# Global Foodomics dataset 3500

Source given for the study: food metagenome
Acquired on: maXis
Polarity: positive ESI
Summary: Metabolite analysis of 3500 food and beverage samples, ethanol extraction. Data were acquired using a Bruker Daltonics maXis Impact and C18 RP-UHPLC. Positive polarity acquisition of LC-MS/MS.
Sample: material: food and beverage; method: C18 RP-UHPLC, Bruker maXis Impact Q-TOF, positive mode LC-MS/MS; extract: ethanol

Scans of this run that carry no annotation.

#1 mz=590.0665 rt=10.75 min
MZ,Abund %
389.249,4.8
438.282,5.4
587.550,11.2
588.552,4.7
590.068,100.0

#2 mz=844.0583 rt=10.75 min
MZ,Abund %
157.121,2.3
171.103,2.1
319.211,2.0
417.250,4.9
475.287,3.9
533.330,3.7
534.333,2.7
591.371,2.5
649.417,4.7
707.468,2.4
820.553,4.0
841.586,2.8
844.062,100.0

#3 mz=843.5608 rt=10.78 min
MZ,Abund %
157.124,2.3
190.902,2.0
200.118,2.6
417.248,2.8
475.292,3.5
476.295,2.2
533.332,5.6
534.337,2.3
591.374,2.9
649.409,3.1
707.462,2.4
765.509,3.5
823.548,2.8
841.593,2.7
843.560,100.0

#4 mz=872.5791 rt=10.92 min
MZ,Abund %
200.121,2.9
229.142,1.5
233.172,1.6
475.291,4.4
533.330,4.7
591.372,3.2
649.409,2.6
650.423,1.5
707.474,3.3
765.498,2.6
823.544,2.9
850.062,1.8
870.100,1.7
870.598,1.5
872.579,100.0

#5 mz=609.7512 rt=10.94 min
MZ,Abund %
184.891,3.4
280.263,4.1
467.301,4.1
607.510,4.1
609.749,100.0

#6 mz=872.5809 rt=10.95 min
MZ,Abund %
115.074,1.9
157.124,2.3
190.901,2.3
203.131,1.7
287.186,2.3
417.247,2.4
475.292,4.2
533.337,3.6
591.332,1.7
591.374,3.2
649.416,2.9
650.417,2.0
707.436,2.6
765.496,2.8
823.536,3.4
849.582,1.9
850.067,2.2
870.102,2.5
870.601,2.1
872.581,100.0

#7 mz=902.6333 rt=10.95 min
MZ,Abund %
117.091,1.8
157.104,2.9
186.124,4.0
215.144,2.1
273.187,1.9
313.196,2.3
505.348,4.3
563.380,4.4
621.420,4.9
622.426,2.1
679.458,3.5
737.505,2.3
795.553,2.4
853.603,2.0
872.589,2.0
900.656,1.7
902.627,100.0

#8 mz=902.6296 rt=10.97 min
MZ,Abund %
99.081,2.0
115.074,2.2
117.092,2.3
175.135,3.0
186.127,3.4
244.171,2.3
389.254,2.0
447.292,2.8
505.335,3.9
563.371,3.2
679.472,3.0
680.463,1.9
737.510,3.6
738.511,1.9
795.548,2.1
853.592,1.9
902.627,100.0

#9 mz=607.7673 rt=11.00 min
MZ,Abund %
605.486,100.0

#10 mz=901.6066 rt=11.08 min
MZ,Abund %
87.045,2.7
99.081,2.2
157.125,2.4
200.121,2.0
229.143,1.8
261.169,2.5
417.247,2.4
475.287,3.7
533.332,5.2
591.373,4.3
649.422,2.4
707.463,4.1
765.505,3.4
766.501,2.2
823.549,1.8
878.602,2.2
881.577,1.7
899.121,2.8
899.613,2.9
901.601,100.0

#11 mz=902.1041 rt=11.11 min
MZ,Abund %
87.045,4.2
229.144,2.3
258.168,1.9
359.217,1.7
417.236,1.6
475.293,3.9
533.330,4.1
591.381,2.3
592.382,1.8
649.418,5.3
650.409,1.6
707.466,3.7
708.460,3.4
765.492,2.9
823.550,2.6
824.538,1.6
881.579,1.7
899.111,2.3
899.602,2.6
899.639,2.6
900.125,1.5
902.103,100.0

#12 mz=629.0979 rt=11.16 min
MZ,Abund %
115.967,2.8
117.091,3.3
186.124,3.7
313.204,2.3
331.211,2.2
389.258,2.2
409.264,3.7
438.786,2.7
447.290,3.6
467.303,2.1
505.341,2.4
525.345,3.6
563.381,3.9
585.526,3.0
621.427,2.5
629.098,100.0

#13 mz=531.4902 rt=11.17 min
MZ,Abund %
336.801,5.2
379.813,9.2
381.802,5.4
424.805,5.3
426.796,7.9
444.818,5.2
531.487,100.0

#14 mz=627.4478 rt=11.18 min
MZ,Abund %
190.902,11.9
233.170,11.7
331.205,14.7
389.255,26.8
409.264,18.0
447.296,25.2
448.293,11.1
467.316,14.5
505.340,16.6
622.434,13.0
624.037,100.0
624.381,26.5
625.028,11.9
625.355,25.5

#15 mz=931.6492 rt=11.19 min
MZ,Abund %
157.121,3.2
175.134,2.3
389.258,2.3
447.298,2.9
448.299,2.1
533.340,2.1
621.419,5.5
679.463,2.2
737.499,2.4
795.553,2.2
931.646,100.0

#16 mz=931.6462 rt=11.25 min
MZ,Abund %
99.081,2.0
117.092,2.8
157.121,2.1
175.134,2.0
200.120,2.2
447.299,1.9
563.384,2.5
591.375,2.0
649.415,2.9
679.470,3.2
707.453,3.5
737.516,2.5
765.502,2.0
795.553,2.0
928.156,2.4
928.648,2.0
929.150,2.9
931.639,100.0

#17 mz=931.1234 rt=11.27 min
MZ,Abund %
87.045,2.7
115.077,2.2
117.090,1.6
157.124,4.2
177.118,2.8
186.129,2.1
200.123,4.1
203.131,2.3
417.247,1.9
475.297,5.2
533.332,5.3
563.384,1.8
591.370,5.5
649.422,3.2
679.462,2.0
707.452,5.0
708.474,1.7
765.507,4.0
823.537,3.9
928.653,2.1
931.127,100.0

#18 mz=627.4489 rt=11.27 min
MZ,Abund %
371.237,17.5
447.304,15.9
505.345,25.2
525.350,21.6
613.077,20.9
621.433,14.1
624.036,100.0
624.377,22.7

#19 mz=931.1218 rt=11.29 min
MZ,Abund %
87.044,3.3
99.081,1.6
157.120,2.2
177.122,2.0
200.122,2.4
417.248,1.7
475.294,4.1
533.328,3.1
534.335,1.5
535.436,2.2
536.432,1.4
591.370,2.1
649.427,2.1
707.464,3.0
765.490,2.4
823.537,1.6
881.584,2.3
882.599,1.6
908.119,1.5
928.139,2.2
928.635,1.8
929.168,2.1
931.125,100.0

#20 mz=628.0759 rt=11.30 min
MZ,Abund %
612.739,11.8
613.099,5.8
625.402,11.3
628.079,100.0

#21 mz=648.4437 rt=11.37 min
MZ,Abund %
176.068,2.8
389.245,3.3
467.819,2.5
496.333,2.4
621.414,2.5
648.443,100.0

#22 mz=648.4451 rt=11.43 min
MZ,Abund %
351.232,2.1
371.249,1.3
380.243,2.5
380.742,1.0
389.252,1.9
409.271,1.6
438.284,2.6
447.287,2.1
467.307,1.7
505.333,1.7
525.357,1.7
563.372,2.0
597.397,1.1
621.412,1.5
632.097,1.3
648.444,100.0

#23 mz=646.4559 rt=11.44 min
MZ,Abund %
233.179,39.1
313.202,50.5
389.258,62.4
409.272,100.0
438.288,99.5
438.787,48.0
447.298,81.7
467.306,46.5
475.294,50.0
496.330,83.6
503.327,40.1
505.342,72.3
563.377,66.4
621.420,73.3
632.091,56.0
632.431,73.8
632.766,64.4

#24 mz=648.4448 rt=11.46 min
MZ,Abund %
117.092,1.5
371.242,1.1
380.245,1.9
389.259,1.6
409.265,1.8
423.763,1.2
438.295,1.1
438.793,2.1
447.297,2.3
452.790,1.7
467.315,2.7
475.289,1.0
496.840,1.6
505.336,2.4
506.339,1.6
510.827,1.0
533.321,1.2
563.384,1.9
564.386,1.2
621.420,2.8
632.095,2.1
632.417,1.6
633.092,1.1
648.443,100.0

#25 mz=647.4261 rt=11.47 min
MZ,Abund %
186.126,5.3
313.202,5.0
389.260,6.4
394.245,4.5
409.267,4.8
438.288,6.8
445.290,3.4
447.297,9.9
448.305,5.6
458.312,3.2
467.302,5.2
475.289,5.1
496.336,4.2
505.341,3.7
563.383,9.2
574.390,3.9
591.385,4.7
621.421,6.8
632.094,6.0
632.433,7.0
632.765,8.7
647.426,100.0

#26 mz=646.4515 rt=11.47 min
MZ,Abund %
380.747,43.1
389.249,62.9
409.269,99.0
423.267,53.5
438.292,67.3
438.799,44.6
447.297,100.0
467.308,37.6
467.816,45.0
475.294,41.6
481.806,44.6
496.334,89.1
496.832,43.1
505.337,56.9
510.336,51.0
563.386,40.6
591.379,54.4
621.430,48.5
632.098,52.0
632.427,63.4
632.789,54.0

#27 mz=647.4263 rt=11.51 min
MZ,Abund %
313.201,5.5
351.722,3.3
389.251,7.6
409.772,3.7
438.287,4.8
447.293,7.4
467.305,7.7
505.337,6.3
563.385,4.2
621.424,5.9
632.419,6.6
647.425,100.0

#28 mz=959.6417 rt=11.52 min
MZ,Abund %
99.073,2.9
649.419,4.6
795.554,3.1
881.580,3.4
957.170,4.4
957.659,2.8
959.643,100.0

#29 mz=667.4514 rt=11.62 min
MZ,Abund %
87.042,2.8
162.050,3.8
175.133,2.2
467.311,2.8
475.292,2.6
621.430,2.4
667.454,100.0

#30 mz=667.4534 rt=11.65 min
MZ,Abund %
135.006,2.2
176.067,2.2
394.245,1.7
409.271,1.9
467.310,2.0
475.293,1.7
496.324,1.7
505.336,2.3
525.348,3.0
563.376,2.3
621.409,2.0
651.453,5.2
651.762,3.7
652.104,1.7
665.436,2.2
667.454,100.0

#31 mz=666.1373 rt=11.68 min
MZ,Abund %
87.044,49.3
136.064,40.6
158.964,37.1
175.137,54.6
389.254,48.9
409.269,62.5
417.245,47.6
423.262,55.0
438.286,46.3
438.790,62.0
447.301,49.3
452.290,43.2
475.296,34.1
496.334,36.7
505.332,81.6
554.371,36.3
563.380,48.0
591.374,58.9
621.415,40.6
632.094,33.2
651.433,99.6
651.757,100.0
652.093,34.9

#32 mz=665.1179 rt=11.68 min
MZ,Abund %
87.044,48.1
99.080,41.0
117.092,48.5
135.006,28.6
136.060,43.6
200.123,28.6
233.178,34.6
313.701,30.1
417.253,45.5
423.268,50.0
438.286,47.8
438.797,48.5
467.312,38.4
496.332,47.8
505.344,41.0
525.857,33.8
533.333,32.3
591.377,48.5
621.424,38.7
632.402,30.8
651.441,64.6
651.769,100.0
652.117,37.6
661.453,29.7
661.537,50.4
661.571,48.9
662.470,31.6
662.552,56.4
663.507,31.2

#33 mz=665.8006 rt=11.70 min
MZ,Abund %
135.001,36.2
176.067,28.2
186.124,34.9
389.253,47.8
390.263,26.3
409.267,63.5
409.774,30.1
417.238,51.9
423.767,26.6
438.289,49.7
447.297,55.5
452.293,28.2
467.313,34.3
475.288,55.8
496.329,27.6
505.331,43.6
533.329,33.3
591.370,43.3
621.426,40.1
649.419,37.8
651.436,68.6
651.768,72.8
662.542,100.0
663.545,50.0

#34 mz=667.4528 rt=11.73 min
MZ,Abund %
135.006,1.3
157.125,1.0
176.061,1.5
233.172,0.9
351.226,1.7
380.245,1.1
389.253,3.1
409.269,2.0
409.772,0.9
429.283,0.9
438.289,1.4
447.299,1.3
505.319,1.2
525.356,1.0
533.333,1.3
563.383,2.0
621.424,2.2
651.435,2.0
651.783,1.2
652.098,1.5
667.454,100.0

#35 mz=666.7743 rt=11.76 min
MZ,Abund %
135.003,8.4
342.224,7.0
380.253,5.3
389.251,13.7
409.270,6.1
438.794,6.1
447.297,5.9
467.314,7.2
496.329,7.2
505.330,6.4
533.327,6.2
539.359,5.9
551.329,7.4
621.413,7.8
651.439,6.4
651.782,6.6
666.772,100.0

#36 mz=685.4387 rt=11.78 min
MZ,Abund %
158.967,0.7
176.065,1.0
609.401,0.6
667.455,1.3
667.791,1.0
682.474,0.6
683.448,1.4
685.440,100.0

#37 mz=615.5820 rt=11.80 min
MZ,Abund %
135.004,3.2
162.047,2.8
615.583,100.0

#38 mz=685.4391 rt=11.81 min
MZ,Abund %
667.458,0.7
685.439,100.0

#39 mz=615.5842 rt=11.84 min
MZ,Abund %
132.976,1.8
176.069,1.8
256.912,1.6
615.582,100.0

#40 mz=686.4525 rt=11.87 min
MZ,Abund %
452.285,3.0
475.294,2.6
481.309,3.7
533.341,3.5
539.344,2.4
563.467,16.0
564.467,4.0
667.450,5.5
670.784,4.1
672.106,2.6
686.454,100.0
